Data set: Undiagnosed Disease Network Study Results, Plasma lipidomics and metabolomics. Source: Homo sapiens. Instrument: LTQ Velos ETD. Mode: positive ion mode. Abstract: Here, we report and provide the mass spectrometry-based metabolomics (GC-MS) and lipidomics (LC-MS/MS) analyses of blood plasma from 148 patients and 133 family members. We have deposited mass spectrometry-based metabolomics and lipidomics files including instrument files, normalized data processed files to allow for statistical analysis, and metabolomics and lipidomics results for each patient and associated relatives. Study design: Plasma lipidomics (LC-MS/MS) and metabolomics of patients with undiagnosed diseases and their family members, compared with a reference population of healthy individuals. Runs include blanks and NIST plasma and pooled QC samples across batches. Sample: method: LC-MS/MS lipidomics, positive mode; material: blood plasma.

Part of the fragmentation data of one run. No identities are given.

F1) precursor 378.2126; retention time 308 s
+++, 30-100%:
97.0088, 99.0605, 101.0542, 111.1070, 113.0608, 115.0737, 123.0947, 157.0132, 248.1124, 343.1730, 359.3511, 360.1960, 361.1081
++, 10-30%:
95.0156, 109.1257, 125.1200, 141.1052, 142.1259, 155.1126, 159.1354, 191.1819, 195.1835, 231.1597, 315.2167, 316.8314, 318.1349, 327.2021, 341.4073

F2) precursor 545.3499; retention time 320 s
+++, 30-100%:
321.9958, 527.3032, 536.1900
++, 10-30%:
245.2058, 366.3382, 415.3056, 485.2691, 509.4123, 510.4062, 528.4791, 537.0046
+, 0-10%:
273.1057, 277.9009, 279.1763, 283.1816, 323.0902, 345.3580, 355.2904, 371.4553, 385.4086, 451.3744, 457.3140, 466.9451, 469.3524, 486.3011, 498.0344, 501.5136, 513.2913

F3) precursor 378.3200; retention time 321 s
+++, 30-100%:
289.1761, 361.2119
++, 10-30%:
145.1132
+, 0-10%:
73.0693, 217.2336

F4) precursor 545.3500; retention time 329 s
+++, 30-100%:
272.2751, 273.2993, 527.2842, 528.4167
++, 10-30%:
274.1971, 405.2450, 485.2010, 509.2014, 510.4077, 536.4980
+, 0-10%:
211.0992, 225.0977, 235.2201, 284.2033, 312.1896, 315.3297, 325.2421, 329.3335, 357.3186, 365.4199, 372.2130, 415.2029, 427.3228, 429.1576, 445.2563, 469.4425, 489.6837, 494.2240

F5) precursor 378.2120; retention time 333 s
+++, 30-100%:
97.1261, 99.0846, 115.0547, 157.0917, 248.1588, 359.2555, 360.3008, 361.1904
++, 10-30%:
95.0719, 111.1200, 113.0750, 123.1197, 141.1495, 155.1809, 231.1902, 262.2607, 289.2978, 318.1623, 322.2226, 343.2997
+, 0-10%:
109.1434, 139.1772, 145.1906, 171.0707, 215.1075, 311.2877, 320.2709, 336.1536

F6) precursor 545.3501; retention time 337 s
+++, 30-100%:
272.2583, 273.2619, 274.2645
+, 0-10%:
130.0599, 159.1499, 185.1095, 253.0219, 433.7658, 436.2526, 507.8429

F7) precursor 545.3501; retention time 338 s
+++, 30-100%:
272.2475, 273.2876
++, 10-30%:
274.2282
+, 0-10%:
526.7268, 527.4293

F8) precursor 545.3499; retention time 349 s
+++, 30-100%:
527.3179, 528.3858
++, 10-30%:
271.3244, 325.1562, 345.2029, 415.2572, 447.1236, 455.4305, 483.2584, 485.2397, 487.2873, 499.4085, 509.2487, 510.4072, 526.5956, 536.2545
+, 0-10%:
185.1783, 262.9135, 286.2288, 299.2643, 311.1751, 343.3160, 355.2446, 377.2496, 433.2795, 463.3196, 468.0890, 517.0739

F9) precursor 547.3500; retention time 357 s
+++, 30-100%:
103.0390, 133.0863, 165.0913, 528.5086, 547.3560
++, 10-30%:
134.9103, 183.2285, 202.1556, 280.3319, 297.1535, 326.2398, 326.2525, 375.8882, 385.0147, 392.8962, 473.7650

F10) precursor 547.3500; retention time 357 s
+++, 30-100%:
511.3973, 528.7516, 529.4536, 530.3630
++, 10-30%:
417.2814, 418.2906, 459.3594, 487.2710, 512.3945, 538.2446
+, 0-10%:
237.1214, 277.3160, 359.2557, 363.2788, 373.1247, 379.1919, 390.9457, 433.2903, 451.2787, 452.4776, 471.3153, 488.2608, 489.3338, 501.3845, 503.3289, 515.3600, 516.5299, 539.0844

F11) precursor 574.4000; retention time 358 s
+++, 30-100%:
451.5087, 515.3527, 539.1957, 556.4679, 557.3334
++, 10-30%:
277.1895, 444.3090, 452.4623, 497.2607, 516.4138, 521.1976, 541.7767, 542.4586, 555.4854
+, 0-10%:
123.1078, 207.1641, 209.1687, 211.1312, 255.1111, 275.2045, 327.3312, 420.4728, 427.1395, 479.1635, 513.7126, 514.5792, 529.5201, 537.8262

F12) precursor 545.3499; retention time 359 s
+++, 30-100%:
256.3153, 501.5093, 526.3666, 527.3473, 528.3209
++, 10-30%:
259.2372, 283.2476, 299.2333, 319.3942, 339.3433, 355.2944, 375.2497, 413.3591, 419.4723, 486.1862, 536.6450
+, 0-10%:
139.1780, 163.0100, 303.3744, 357.0453, 394.3735, 409.2708, 427.5141, 429.4366, 437.1783, 459.5083, 460.2355, 499.5207

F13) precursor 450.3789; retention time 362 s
+++, 30-100%:
433.3803
++, 10-30%:
145.0735, 289.1805, 432.7411
+, 0-10%:
217.0745, 361.2583

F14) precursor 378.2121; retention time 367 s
+++, 30-100%:
97.0541, 99.1300, 113.1086, 157.1440, 321.1554, 322.2673, 360.2783, 361.1750
++, 10-30%:
101.1284, 109.0670, 111.1323, 115.0507, 117.1102, 123.1255, 141.1603, 155.1998, 248.2434, 317.9029, 320.3175, 336.2216, 342.3842, 343.2451, 359.4277
+, 0-10%:
125.1214, 131.0945, 137.0667, 142.1816, 289.2858

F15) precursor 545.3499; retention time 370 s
+++, 30-100%:
265.1929, 270.3234, 485.2725, 526.3893, 527.5042, 528.4721
++, 10-30%:
179.0902, 211.1322, 250.3065, 285.1198, 309.2969, 327.2600, 333.1256, 357.2001, 385.4458, 387.3454, 414.4126, 451.1126, 461.2224, 463.0088, 464.4093, 469.5576, 483.5396, 507.3911
+, 0-10%:
125.1004, 213.2707, 222.1774, 468.6783

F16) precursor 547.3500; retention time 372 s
+++, 30-100%:
451.4517, 528.6433, 529.4625, 530.3880
++, 10-30%:
403.2509, 417.2932, 452.4693, 453.6613, 459.4316, 487.4045, 488.4836, 511.6661, 512.4688, 539.1125
+, 0-10%:
223.1107, 275.2715, 280.2874, 364.3716, 389.1927, 393.3797, 443.3524, 449.3163, 485.5230, 499.4561, 501.5889, 517.4025, 526.7567, 538.0612

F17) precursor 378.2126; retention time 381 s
+++, 30-100%:
97.1105, 99.0387, 113.1077, 114.9993, 157.0025, 360.2568, 361.2503
++, 10-30%:
95.1140, 101.0565, 109.0467, 111.0451, 123.1515, 159.1157, 171.0086, 195.1270, 248.1910, 289.3472, 318.0810, 342.3303, 343.2851, 359.3580
+, 0-10%:
125.0417, 137.1398, 139.1107, 181.1589, 265.2296, 290.2318, 349.2099

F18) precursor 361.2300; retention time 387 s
+++, 30-100%:
132.0718, 230.2423, 259.1464, 343.2663, 344.1900
++, 10-30%:
109.1295, 219.2477, 249.1478, 261.2360, 265.2845, 287.2287, 299.2536, 301.3020, 325.2888
+, 0-10%:
151.0871, 186.1475, 187.1559, 189.1057, 195.1296, 221.1064, 255.2447, 257.3226, 262.0060, 302.0988, 305.2617, 315.3741, 319.2738, 342.3864

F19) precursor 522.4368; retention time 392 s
+++, 30-100%:
184.0735, 185.0770
++, 10-30%:
186.0778
+, 0-10%:
145.1225

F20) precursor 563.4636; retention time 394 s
+++, 30-100%:
339.3157, 505.5343, 534.0148, 545.4518
++, 10-30%:
145.1064, 289.2990, 433.4323, 503.4017, 527.4469, 546.3097
+, 0-10%:
240.0745, 319.3102, 335.2662, 349.3353, 361.1701, 363.1961, 457.3686, 459.3264, 473.3441, 475.4516, 502.3919, 504.4643, 517.4761, 528.5405, 544.5475, 550.4582, 551.5988, 554.8323

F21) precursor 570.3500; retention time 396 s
+++, 30-100%:
104.1069, 184.0735
++, 10-30%:
185.0771, 551.3334
+, 0-10%:
105.1101, 124.9999, 186.0775

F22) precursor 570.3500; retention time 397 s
+++, 30-100%:
551.3768
++, 10-30%:
184.0753, 552.3304
+, 0-10%:
185.0523

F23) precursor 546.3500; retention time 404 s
+++, 30-100%:
104.1068, 184.0735
++, 10-30%:
105.1101, 185.0770, 527.3333, 546.3458
+, 0-10%:
186.0777, 528.3348

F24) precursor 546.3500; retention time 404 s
+++, 30-100%:
527.3583
++, 10-30%:
184.0799, 528.3130
+, 0-10%:
185.0612

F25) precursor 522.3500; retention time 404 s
+++, 30-100%:
184.0734, 185.0771
++, 10-30%:
186.0777
+, 0-10%:
104.1068

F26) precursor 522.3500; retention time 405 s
+++, 30-100%:
184.0945, 185.0894, 503.4300, 504.3980
++, 10-30%:
186.0685
+, 0-10%:
502.4543

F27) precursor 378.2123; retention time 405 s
+++, 30-100%:
97.1360, 99.0901, 157.1492, 360.2912, 361.1811
++, 10-30%:
101.0613, 111.1338, 113.1453, 115.0696, 123.1575, 141.0781, 159.1044, 248.2005, 291.8723, 318.2698, 342.1295, 343.2347, 359.4442
+, 0-10%:
109.1157, 127.1521, 139.1458, 151.1293, 155.1532, 181.1536, 275.0089, 301.1289, 316.3001, 320.3113

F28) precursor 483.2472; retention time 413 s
+++, 30-100%:
104.1068, 146.9818, 184.0734, 483.2485
++, 10-30%:
337.2740
+, 0-10%:
185.0769, 299.2582, 439.2228, 464.3136

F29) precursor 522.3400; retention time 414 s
+++, 30-100%:
104.1069, 184.0735, 185.0771
++, 10-30%:
105.1101, 186.0778, 504.3358, 522.3462

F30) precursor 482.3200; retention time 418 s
+++, 30-100%:
184.0711, 464.3763
++, 10-30%:
465.3664
+, 0-10%:
104.1065, 146.9929, 337.3362, 359.2880

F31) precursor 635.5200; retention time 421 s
+++, 30-100%:
617.3478, 618.5080
++, 10-30%:
145.0462, 289.1645, 505.3868, 547.3911, 575.3005, 577.5506
+, 0-10%:
216.9785, 321.0696, 333.2082, 351.1321, 361.2986, 391.2281, 405.2518, 407.2555, 435.3871, 443.1798, 461.3127, 463.3022, 491.3659, 517.2247, 521.4655, 573.4309, 576.8258, 589.6474, 591.5444, 603.3577

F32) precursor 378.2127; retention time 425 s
+++, 30-100%:
99.0477, 115.1505, 156.9884, 360.2914, 361.2396
++, 10-30%:
101.1273, 111.1493, 113.0985, 123.0694, 125.1094, 141.1082, 142.0861, 151.1355, 155.1802, 159.1974, 195.1430, 248.1045, 342.2888, 343.2456, 359.3335
+, 0-10%:
109.1229, 137.0608, 171.2160, 177.1676, 179.1597, 287.1352, 316.2808, 318.1857

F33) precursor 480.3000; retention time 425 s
+++, 30-100%:
338.2748, 461.2914, 462.2827
++, 10-30%:
337.3186, 339.2701
+, 0-10%:
419.3019, 460.3679

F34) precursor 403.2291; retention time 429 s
+++, 30-100%:
283.2633
++, 10-30%:
284.2671
+, 0-10%:
95.0852, 109.1011, 121.1010, 123.1163, 129.0183, 185.0817, 255.1217, 384.2285, 385.2368, 385.3104

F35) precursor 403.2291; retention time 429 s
+++, 30-100%:
283.2750, 329.1149, 385.2825
++, 10-30%:
361.1954, 386.1974
+, 0-10%:
269.1389, 273.0035, 284.2756, 291.1629, 343.3213, 357.3159, 367.3229, 384.2436

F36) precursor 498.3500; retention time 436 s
+++, 30-100%:
184.0734, 185.0771
++, 10-30%:
186.0777
+, 0-10%:
104.1065, 480.3333

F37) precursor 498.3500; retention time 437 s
+++, 30-100%:
184.0598, 185.0639, 479.4171, 480.3731
++, 10-30%:
186.0744
+, 0-10%:
478.3824

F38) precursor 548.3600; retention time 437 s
+++, 30-100%:
529.3984
++, 10-30%:
184.0906, 530.3724
+, 0-10%:
185.0596

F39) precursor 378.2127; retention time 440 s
+++, 30-100%:
97.0295, 99.1270, 157.0484, 343.2901, 360.2781, 361.2464
++, 10-30%:
101.1259, 111.1020, 113.0862, 115.0962, 123.0897, 159.0474, 195.1638, 248.1219, 317.2843, 318.2301, 359.4268
+, 0-10%:
85.0959, 98.0627, 139.1189, 142.1055, 169.0823, 191.1904, 262.2370, 292.8886, 315.1106, 320.2658, 324.1658

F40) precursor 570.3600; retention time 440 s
+++, 30-100%:
552.3679, 553.3905
++, 10-30%:
184.0318, 510.2976
+, 0-10%:
371.1985, 509.4420, 511.2620, 535.4971

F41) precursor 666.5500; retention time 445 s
+++, 30-100%:
145.0724, 289.1559, 649.5571
++, 10-30%:
217.0353, 361.1726, 433.3310, 505.3263, 577.4598, 648.9545
+, 0-10%:
432.6798, 647.8492

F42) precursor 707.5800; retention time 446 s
+++, 30-100%:
99.0444, 104.1064, 112.9305, 217.7761, 363.4065, 421.5141, 430.3629, 556.6061, 631.5625, 670.4188, 673.2129

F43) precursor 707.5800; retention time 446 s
+++, 30-100%:
289.3151, 505.4108, 577.4709, 647.4281, 649.5162, 688.9615, 689.5714, 690.5377
++, 10-30%:
145.1502, 361.2994, 375.2695, 377.3410, 389.4549, 433.3454, 463.2842, 503.3936, 519.3698, 549.3861, 609.5438, 619.4730, 631.4573, 633.5400, 648.4704, 661.6548, 663.4185, 672.5109, 675.5238, 676.4236

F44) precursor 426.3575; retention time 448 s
+++, 30-100%:
265.2370, 367.2937, 426.3520
++, 10-30%:
241.2053, 247.2369, 255.1606, 269.1216, 283.1524, 297.1405, 311.2291
+, 0-10%:
149.1144, 153.1152, 157.0955, 167.1953, 181.1700, 227.1113, 325.2311, 365.1989, 366.3711, 408.3006, 409.2606

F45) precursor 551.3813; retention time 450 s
+++, 30-100%:
146.9819, 346.3336, 492.3081
++, 10-30%:
551.3823
+, 0-10%:
368.3156

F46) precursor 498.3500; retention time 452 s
+++, 30-100%:
104.1068, 184.0734, 185.0770
++, 10-30%:
105.1100, 186.0777, 498.3459
+, 0-10%:
479.3330, 480.3354

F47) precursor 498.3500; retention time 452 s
+++, 30-100%:
479.4071
++, 10-30%:
184.1110, 480.3586
+, 0-10%:
185.0806

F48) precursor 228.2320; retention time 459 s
+++, 30-100%:
57.0691, 170.1989, 193.2267, 211.1725
++, 10-30%:
111.0329, 148.1940, 153.1310, 153.9449, 158.0182, 166.1288, 180.1160, 183.7787, 187.0364, 209.1136
+, 0-10%:
114.0894, 116.1014, 130.1425, 186.1474

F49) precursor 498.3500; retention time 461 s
+++, 30-100%:
104.1068, 184.0734, 185.0771, 186.0777
++, 10-30%:
105.1100, 498.3457
+, 0-10%:
106.1105, 480.3356

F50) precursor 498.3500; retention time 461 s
+++, 30-100%:
184.0679, 479.3725, 480.3431
++, 10-30%:
185.0504
+, 0-10%:
104.0869, 186.0767, 478.4908

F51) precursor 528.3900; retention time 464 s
+++, 30-100%:
104.1069, 184.0735, 528.3936
++, 10-30%:
510.3831
